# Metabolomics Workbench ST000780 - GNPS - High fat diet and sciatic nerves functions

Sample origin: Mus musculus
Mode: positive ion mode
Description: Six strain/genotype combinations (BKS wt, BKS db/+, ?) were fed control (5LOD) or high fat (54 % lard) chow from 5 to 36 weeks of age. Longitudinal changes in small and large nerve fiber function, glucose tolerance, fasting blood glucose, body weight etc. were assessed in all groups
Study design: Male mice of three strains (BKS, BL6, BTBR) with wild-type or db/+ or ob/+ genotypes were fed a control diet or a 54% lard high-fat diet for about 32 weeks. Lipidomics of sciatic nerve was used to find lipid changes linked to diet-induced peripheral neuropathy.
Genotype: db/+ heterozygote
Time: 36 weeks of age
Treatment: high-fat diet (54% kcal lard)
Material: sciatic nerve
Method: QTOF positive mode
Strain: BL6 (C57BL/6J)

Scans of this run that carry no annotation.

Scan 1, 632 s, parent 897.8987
600.504 (1000); 880.743 (664); 599.501 (618); 601.516 (407); 589.515 (378); 603.534 (312); 598.487 (283); 591.529 (271); 602.519 (222); 575.503 (184)

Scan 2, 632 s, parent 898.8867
601.516 (1000); 599.501 (721); 881.754 (359); 603.532 (94); 577.518 (75); 625.516 (36); 863.746 (30); 263.237 (29); 895.898 (21)

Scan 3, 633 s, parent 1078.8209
195.037 (1000); 196.040 (106); 116.969 (49)

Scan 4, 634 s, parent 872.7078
575.500 (1000); 573.485 (494); 599.500 (481); 601.517 (463); 184.073 (376); 855.738 (289); 577.510 (127); 551.495 (44); 263.237 (33); 837.733 (27)

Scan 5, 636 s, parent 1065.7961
195.035 (1000); 1065.794 (935); 871.683 (76); 871.706 (65); 907.763 (51); 877.804 (44); 1031.741 (34); 116.967 (31); 871.729 (31); 184.075 (27)

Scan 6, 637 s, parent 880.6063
580.526 (1000); 579.523 (801); 606.541 (616); 581.529 (527); 605.539 (413); 607.543 (388); 578.518 (365); 604.534 (142); 577.516 (75); 863.785 (71)

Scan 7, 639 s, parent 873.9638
576.506 (1000); 184.074 (785); 575.501 (561); 574.489 (461); 600.505 (461); 602.521 (460); 856.743 (346); 573.488 (222); 599.500 (212); 601.513 (207)

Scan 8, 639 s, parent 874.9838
575.501 (1000); 601.517 (830); 577.517 (687); 603.533 (212); 857.751 (121); 263.237 (24)

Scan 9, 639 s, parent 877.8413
578.517 (1000); 604.533 (847); 577.514 (789); 603.530 (618); 576.504 (251); 580.533 (165); 575.501 (146); 860.773 (142); 579.531 (102); 606.549 (78)

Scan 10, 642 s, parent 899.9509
602.520 (1000); 600.504 (676); 601.516 (500); 882.759 (456); 599.501 (332); 604.534 (69); 603.532 (50); 864.750 (35); 578.517 (22)

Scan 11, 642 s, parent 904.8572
604.532 (1000); 605.536 (999); 603.527 (682); 602.520 (334); 607.553 (308); 606.552 (304); 887.792 (247); 601.516 (106); 901.914 (52); 631.554 (45)

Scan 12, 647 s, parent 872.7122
575.500 (1000); 599.502 (580); 601.516 (570); 573.486 (566); 855.741 (354); 184.074 (203); 577.516 (102); 263.236 (45); 837.731 (41); 603.532 (29)

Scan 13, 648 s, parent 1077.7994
1077.793 (1000); 195.036 (795); 883.763 (733); 217.019 (49); 116.968 (36)

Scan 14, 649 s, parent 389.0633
195.037 (1000); 116.969 (316); 371.055 (164); 389.066 (52); 134.979 (44); 152.989 (23)

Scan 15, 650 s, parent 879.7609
578.518 (1000); 606.549 (996); 580.532 (835); 577.514 (834); 605.545 (785); 579.529 (710); 862.788 (72); 876.991 (65); 265.253 (45); 552.503 (45)

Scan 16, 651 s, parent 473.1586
237.083 (1000); 195.036 (721); 279.092 (171); 116.968 (162); 473.153 (114); 134.977 (37)

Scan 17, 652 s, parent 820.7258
820.734 (1000); 547.469 (321); 575.505 (266); 549.485 (243); 521.456 (142); 523.468 (123); 577.515 (57); 603.531 (55); 803.719 (28); 311.266 (18)

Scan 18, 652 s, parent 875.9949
576.505 (1000); 602.521 (852); 578.520 (690); 575.501 (533); 601.517 (406); 577.516 (377); 604.536 (234); 858.761 (172); 603.534 (118); 840.751 (28)

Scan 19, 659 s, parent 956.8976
657.579 (1000); 659.594 (790); 601.517 (595); 629.548 (449); 939.833 (356); 631.563 (234); 603.532 (184); 599.501 (114); 655.562 (111); 605.545 (73)

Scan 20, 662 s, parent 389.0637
195.037 (1000); 116.969 (301); 371.055 (157); 134.979 (48); 389.066 (47); 152.989 (21)

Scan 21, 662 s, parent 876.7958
577.513 (1000); 603.528 (916); 876.791 (570); 575.500 (258); 579.523 (241); 576.505 (212); 578.523 (173); 859.769 (165); 602.519 (163); 605.541 (130)

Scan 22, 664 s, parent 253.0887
195.037 (1000); 116.969 (752); 59.064 (437); 253.090 (103); 134.979 (76); 88.938 (35); 152.991 (29); 114.953 (28)

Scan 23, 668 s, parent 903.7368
604.531 (1000); 603.528 (810); 602.519 (271); 606.547 (250); 886.785 (207); 605.547 (167); 601.516 (144); 265.252 (52); 900.912 (43); 630.550 (42)

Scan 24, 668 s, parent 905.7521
606.547 (1000); 605.543 (768); 604.534 (753); 603.530 (402); 632.565 (75); 888.799 (75); 578.520 (67); 608.559 (39); 577.515 (38); 607.555 (38)

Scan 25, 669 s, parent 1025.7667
195.036 (1000); 1025.765 (761); 116.969 (49); 59.063 (36)

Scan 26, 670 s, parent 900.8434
601.513 (1000); 603.528 (740); 883.767 (433); 599.501 (109); 602.530 (87); 865.758 (69); 339.289 (66); 263.237 (60); 265.252 (57); 897.905 (52)

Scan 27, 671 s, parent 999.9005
999.894 (1000); 195.035 (108); 601.512 (45); 603.529 (43); 59.063 (42); 900.748 (12); 602.518 (12); 604.532 (12); 939.731 (11); 88.078 (8)

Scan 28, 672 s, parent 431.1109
237.083 (1000); 195.036 (729); 116.968 (192); 431.110 (66); 134.980 (38)

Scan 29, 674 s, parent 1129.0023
1129.004 (1000); 855.739 (401); 575.502 (193); 829.728 (112); 577.517 (110); 573.483 (103); 601.517 (87); 599.501 (61); 603.535 (56); 831.741 (43)

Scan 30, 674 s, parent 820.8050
547.471 (1000); 575.503 (885); 549.486 (835); 547.544 (654); 523.473 (585); 549.557 (545); 521.527 (475); 521.453 (349); 575.574 (212); 561.558 (207)

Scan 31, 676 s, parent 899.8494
602.520 (1000); 600.505 (719); 601.517 (561); 882.759 (517); 599.502 (381); 604.534 (97); 864.745 (54); 603.531 (52); 578.519 (49); 896.896 (30)

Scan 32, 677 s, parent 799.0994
411.046 (1000); 217.018 (615); 605.073 (309); 799.103 (136); 587.059 (40); 393.037 (32)

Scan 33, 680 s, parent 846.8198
575.502 (1000); 573.485 (798); 549.485 (691); 549.557 (525); 547.469 (445); 601.516 (328); 573.557 (327); 575.571 (234); 547.541 (221); 829.720 (182)

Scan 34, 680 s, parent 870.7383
870.733 (1000); 573.483 (163); 599.498 (101); 184.074 (86); 853.724 (66); 575.499 (57); 597.482 (33); 571.467 (23); 601.519 (15); 685.611 (11)

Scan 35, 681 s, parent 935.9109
636.598 (1000); 634.581 (905); 662.611 (729); 606.551 (678); 635.594 (500); 578.519 (497); 633.577 (461); 605.547 (374); 577.516 (324); 661.609 (268)

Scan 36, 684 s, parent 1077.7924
1077.790 (1000); 195.036 (971); 883.761 (301); 116.968 (54); 882.755 (44)

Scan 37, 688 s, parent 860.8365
561.557 (1000); 860.834 (829); 563.572 (308); 589.589 (301); 587.574 (155); 533.526 (73); 843.807 (70); 559.541 (43); 575.502 (30); 563.499 (28)

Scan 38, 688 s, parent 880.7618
579.527 (1000); 607.556 (768); 606.550 (615); 580.532 (613); 578.520 (599); 581.537 (514); 605.543 (214); 577.517 (182); 624.501 (45); 598.489 (44)

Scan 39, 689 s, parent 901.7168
602.518 (1000); 601.515 (737); 604.534 (680); 603.532 (442); 884.773 (331); 600.504 (59); 866.760 (49); 898.909 (35); 339.289 (31); 265.253 (30)

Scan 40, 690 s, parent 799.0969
411.046 (1000); 217.018 (605); 605.073 (318); 799.102 (151); 587.063 (40); 393.033 (34)

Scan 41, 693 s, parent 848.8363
575.501 (1000); 551.501 (363); 549.485 (325); 577.516 (319); 549.554 (189); 603.532 (91); 577.586 (83); 533.524 (33); 831.737 (33); 589.588 (28)

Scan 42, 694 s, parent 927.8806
628.534 (1000); 910.791 (710); 630.552 (613); 627.533 (411); 602.522 (378); 604.536 (304); 629.549 (281); 601.518 (212); 603.533 (190); 606.554 (177)

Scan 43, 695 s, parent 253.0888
195.036 (1000); 116.969 (798); 59.063 (469); 253.089 (101); 134.979 (66); 152.989 (28); 114.953 (28); 88.938 (27)

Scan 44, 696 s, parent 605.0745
217.017 (1000); 411.044 (909); 605.071 (81)

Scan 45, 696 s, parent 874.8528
601.515 (1000); 575.500 (995); 577.515 (846); 603.531 (315); 857.755 (226); 689.641 (68); 603.599 (62); 575.573 (59); 263.237 (49); 871.972 (44)

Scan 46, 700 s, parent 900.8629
601.515 (1000); 603.530 (695); 883.770 (253); 599.501 (70); 865.758 (35); 339.289 (34); 263.237 (31); 897.904 (30); 265.253 (29); 627.532 (25)

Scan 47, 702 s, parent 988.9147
988.918 (1000); 689.640 (405); 603.531 (239); 691.655 (59); 687.623 (50); 906.753 (48); 715.654 (41); 575.500 (37); 971.896 (16); 605.545 (15)

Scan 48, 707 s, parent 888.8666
888.864 (1000); 589.588 (770); 617.620 (393); 591.604 (113); 533.526 (92); 561.558 (89); 603.533 (77); 601.517 (76); 871.838 (68); 591.529 (56)

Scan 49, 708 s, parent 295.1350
237.083 (1000); 195.036 (967); 116.968 (555); 134.978 (68); 295.135 (38); 196.039 (26); 152.988 (22)

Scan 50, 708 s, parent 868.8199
868.813 (1000); 581.538 (168); 580.534 (160); 579.531 (39); 184.073 (12); 683.594 (10); 207.997 (7); 810.590 (6); 809.594 (5); 597.483 (5)

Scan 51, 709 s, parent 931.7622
632.566 (1000); 604.534 (575); 631.561 (515); 603.532 (322); 630.550 (110); 914.819 (109); 873.710 (101); 634.580 (84); 629.547 (55); 606.549 (52)

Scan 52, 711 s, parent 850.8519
577.516 (1000); 551.500 (445); 577.588 (79); 591.602 (43); 576.503 (34); 535.543 (27); 579.527 (26); 521.527 (25); 549.486 (23); 563.572 (22)

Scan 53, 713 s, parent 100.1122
55.058 (1000); 83.088 (748); 100.114 (579); 53.042 (39)

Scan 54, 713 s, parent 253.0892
195.036 (1000); 116.969 (825); 59.063 (460); 253.088 (115); 134.978 (62); 152.990 (32); 114.953 (31); 88.938 (25); 193.001 (22)

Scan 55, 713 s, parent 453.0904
259.065 (1000); 217.019 (345); 453.090 (269)

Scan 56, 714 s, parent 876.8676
577.516 (1000); 603.532 (776); 605.621 (188); 575.502 (99); 579.529 (86); 533.527 (59); 859.768 (56); 576.504 (55); 577.585 (46); 602.520 (40)

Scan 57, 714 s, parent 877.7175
578.520 (1000); 604.535 (692); 577.516 (574); 603.533 (345); 606.623 (149); 576.503 (77); 605.618 (71); 578.589 (56); 860.773 (53); 580.534 (46)

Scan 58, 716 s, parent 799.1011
411.046 (1000); 217.018 (593); 605.072 (315); 799.097 (188); 587.064 (40); 393.036 (30)

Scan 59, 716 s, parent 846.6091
575.500 (1000); 549.484 (773); 573.483 (674); 661.610 (656); 547.469 (431); 846.619 (323); 601.516 (276); 788.611 (160); 184.073 (151); 829.724 (112)

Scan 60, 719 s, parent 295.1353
237.083 (1000); 195.036 (979); 116.969 (584); 134.978 (71); 295.138 (37); 196.040 (35); 152.989 (26)

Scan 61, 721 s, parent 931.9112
632.566 (1000); 604.536 (563); 631.563 (507); 603.533 (289); 873.708 (239); 630.550 (123); 914.822 (114); 634.584 (107); 59.063 (83); 602.519 (69)

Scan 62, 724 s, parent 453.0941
259.064 (1000); 217.018 (337); 453.091 (284)

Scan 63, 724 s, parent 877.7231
578.522 (1000); 604.538 (642); 577.517 (562); 603.533 (326); 576.506 (64); 860.773 (42); 580.532 (38); 579.527 (34); 575.505 (33); 606.550 (21)

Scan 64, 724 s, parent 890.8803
890.883 (1000); 591.605 (477); 619.637 (351); 561.558 (207); 617.621 (150); 547.545 (112); 533.529 (70); 591.534 (62); 605.622 (57); 589.589 (51)

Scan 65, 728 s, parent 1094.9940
1094.998 (1000); 797.733 (274); 599.501 (138); 1077.973 (95); 900.739 (43); 795.719 (32); 799.754 (25); 1059.954 (11); 601.518 (8); 237.084 (7)

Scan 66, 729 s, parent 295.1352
237.083 (1000); 195.036 (989); 116.968 (565); 134.979 (68); 295.137 (45); 196.039 (41)

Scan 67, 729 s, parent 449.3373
449.340 (1000); 195.036 (978); 59.063 (962); 368.338 (280); 197.047 (191); 196.040 (172); 116.967 (161); 217.005 (129); 386.355 (115); 254.097 (93)

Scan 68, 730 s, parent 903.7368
604.535 (1000); 603.531 (533); 602.517 (97); 606.551 (74); 886.787 (68); 605.545 (46); 601.517 (43)

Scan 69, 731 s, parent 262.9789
262.982 (1000); 104.993 (604); 101.951 (245); 143.054 (235); 101.008 (183); 203.112 (170); 195.036 (167); 203.074 (131); 180.978 (126); 82.999 (124)

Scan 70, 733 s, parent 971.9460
971.941 (1000); 872.706 (133); 59.063 (95); 88.076 (54); 911.656 (29); 184.073 (19); 911.832 (16); 968.798 (15); 846.555 (13); 906.609 (12)

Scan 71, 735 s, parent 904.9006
605.545 (1000); 603.532 (544); 604.536 (389); 605.618 (347); 561.558 (243); 633.652 (155); 575.574 (141); 547.544 (58); 631.635 (56); 887.797 (47)

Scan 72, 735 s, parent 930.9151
631.563 (1000); 631.637 (919); 872.706 (869); 603.532 (595); 659.669 (385); 575.574 (312); 587.574 (204); 589.590 (163); 573.557 (133); 629.547 (125)

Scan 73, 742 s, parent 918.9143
918.913 (1000); 619.635 (455); 575.575 (293); 589.591 (167); 561.558 (156); 645.651 (106); 647.666 (72); 59.063 (58); 563.576 (56); 901.890 (51)

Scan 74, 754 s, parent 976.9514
976.957 (1000); 649.645 (688); 647.631 (554); 619.599 (543); 894.688 (327); 959.935 (137); 661.613 (133); 689.641 (124); 591.568 (98); 677.674 (62)

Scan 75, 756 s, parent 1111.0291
1111.027 (1000); 811.751 (189); 813.765 (167); 601.516 (152); 1094.008 (47); 195.035 (7); 475.482 (5); 825.774 (5); 549.529 (5)

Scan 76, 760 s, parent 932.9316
932.930 (1000); 589.588 (344); 633.651 (241); 575.574 (219); 561.558 (119); 603.606 (100); 661.682 (59); 633.578 (52); 915.905 (46); 547.541 (42)

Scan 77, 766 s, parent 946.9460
946.945 (1000); 589.589 (235); 603.603 (214); 575.575 (151); 647.667 (140); 617.620 (102); 619.601 (76); 561.557 (53); 591.601 (47); 929.920 (46)

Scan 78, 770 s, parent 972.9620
972.962 (1000); 673.683 (198); 617.620 (133); 629.621 (133); 643.635 (88); 575.572 (85); 561.557 (82); 615.605 (76); 589.586 (74); 955.937 (67)

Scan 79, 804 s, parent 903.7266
604.537 (1000); 603.533 (524); 602.521 (82); 606.551 (66); 886.792 (60); 605.547 (42); 601.515 (41)

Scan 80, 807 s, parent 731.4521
731.459 (1000); 184.072 (292); 340.292 (250); 339.289 (247); 392.292 (127); 590.558 (124); 393.296 (114); 722.942 (84); 259.065 (84); 495.133 (49)

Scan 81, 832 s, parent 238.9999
239.000 (1000); 116.968 (476); 197.042 (458); 163.076 (291); 117.972 (202); 105.034 (156); 196.041 (142); 180.979 (86); 80.949 (64); 118.975 (50)

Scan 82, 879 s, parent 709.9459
709.946 (1000); 701.436 (110); 133.086 (61); 177.111 (37); 89.062 (24); 265.160 (11); 87.048 (6)

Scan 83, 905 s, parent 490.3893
490.387 (1000); 100.113 (700); 238.087 (578); 237.083 (529); 195.037 (497); 196.038 (169); 296.141 (150); 432.117 (104); 116.968 (104); 455.334 (80)

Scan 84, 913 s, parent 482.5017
482.503 (1000); 394.403 (328); 465.473 (210); 441.296 (75); 465.381 (55); 195.035 (43); 283.176 (32); 411.431 (32); 196.037 (17); 408.419 (10)

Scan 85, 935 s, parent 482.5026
482.503 (1000); 394.404 (368); 465.474 (189); 441.298 (86); 465.378 (61); 195.036 (61); 283.173 (34); 411.429 (33); 196.039 (30); 408.415 (14)

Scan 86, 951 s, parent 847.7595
662.613 (1000); 661.609 (111); 576.505 (96); 789.616 (70); 574.491 (67); 550.487 (62); 184.073 (54); 575.501 (48); 548.476 (44); 573.486 (27)

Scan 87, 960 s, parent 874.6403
689.639 (1000); 874.651 (585); 575.500 (359); 601.516 (271); 577.514 (221); 603.530 (77); 184.073 (47); 857.749 (38)

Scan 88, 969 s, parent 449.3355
449.342 (1000); 59.063 (940); 195.035 (279); 368.338 (102); 388.977 (72); 361.030 (54); 255.092 (53); 196.037 (51); 272.975 (51); 345.004 (48)

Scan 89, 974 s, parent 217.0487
98.976 (1000); 158.012 (903); 157.019 (73); 54.988 (50); 130.908 (48); 97.992 (47); 176.022 (41)

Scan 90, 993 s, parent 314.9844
314.986 (1000); 256.966 (231); 232.990 (137); 159.031 (111); 254.997 (110); 254.971 (103); 194.959 (96); 227.023 (85); 98.976 (83); 255.063 (80)

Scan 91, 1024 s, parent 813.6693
184.073 (1000); 628.538 (94); 207.998 (69); 795.686 (63); 606.551 (44)

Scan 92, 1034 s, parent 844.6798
844.675 (1000); 184.073 (141); 659.593 (113)

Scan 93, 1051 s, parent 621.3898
621.391 (1000); 427.011 (245); 612.876 (157); 603.029 (143); 324.905 (65); 133.086 (65); 232.985 (48); 177.112 (40); 89.061 (40); 217.019 (33)

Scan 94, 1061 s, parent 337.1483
279.092 (1000); 337.145 (371); 59.063 (346); 195.035 (268); 238.086 (266); 277.024 (222); 201.047 (183); 237.083 (173); 116.968 (171); 216.949 (166)

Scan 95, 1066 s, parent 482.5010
482.503 (1000); 394.403 (367); 465.475 (207); 283.179 (44); 411.430 (41); 441.298 (34); 465.373 (31); 195.038 (30); 258.006 (29); 198.961 (24)

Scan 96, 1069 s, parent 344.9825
262.981 (1000); 344.984 (811); 104.993 (287); 181.014 (284); 328.081 (132); 180.977 (70); 225.006 (61); 199.027 (53); 59.064 (43); 241.074 (38)

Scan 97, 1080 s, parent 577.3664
577.367 (1000); 568.853 (313); 133.087 (101); 89.061 (79); 456.946 (62); 177.113 (60); 195.036 (43); 374.940 (41); 473.000 (31); 221.139 (30)

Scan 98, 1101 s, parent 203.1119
82.999 (1000); 101.009 (889); 143.055 (740); 143.019 (387); 203.109 (272); 161.065 (128); 125.071 (116); 111.005 (115); 155.082 (102); 167.084 (95)

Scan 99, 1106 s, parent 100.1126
55.057 (1000); 83.087 (720); 100.114 (544); 53.042 (38)

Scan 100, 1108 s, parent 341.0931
341.094 (1000); 214.953 (176); 220.939 (123); 296.958 (119); 98.979 (102); 152.062 (101); 158.994 (73); 228.090 (59); 299.961 (56); 281.002 (43)

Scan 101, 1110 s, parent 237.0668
116.968 (1000); 195.036 (847); 98.976 (177); 158.996 (105); 134.979 (82); 88.938 (60); 159.032 (56); 114.953 (50); 152.987 (32); 219.056 (22)

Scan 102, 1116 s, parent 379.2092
214.954 (1000); 258.964 (473); 256.964 (290); 257.000 (134); 196.942 (129); 154.932 (110); 318.999 (106); 172.943 (72); 280.097 (69); 275.012 (67)

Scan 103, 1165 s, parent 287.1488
113.061 (1000); 270.216 (904); 106.967 (619); 252.201 (601); 166.985 (489); 59.062 (441); 270.275 (361); 116.969 (317); 184.170 (298); 227.036 (258)
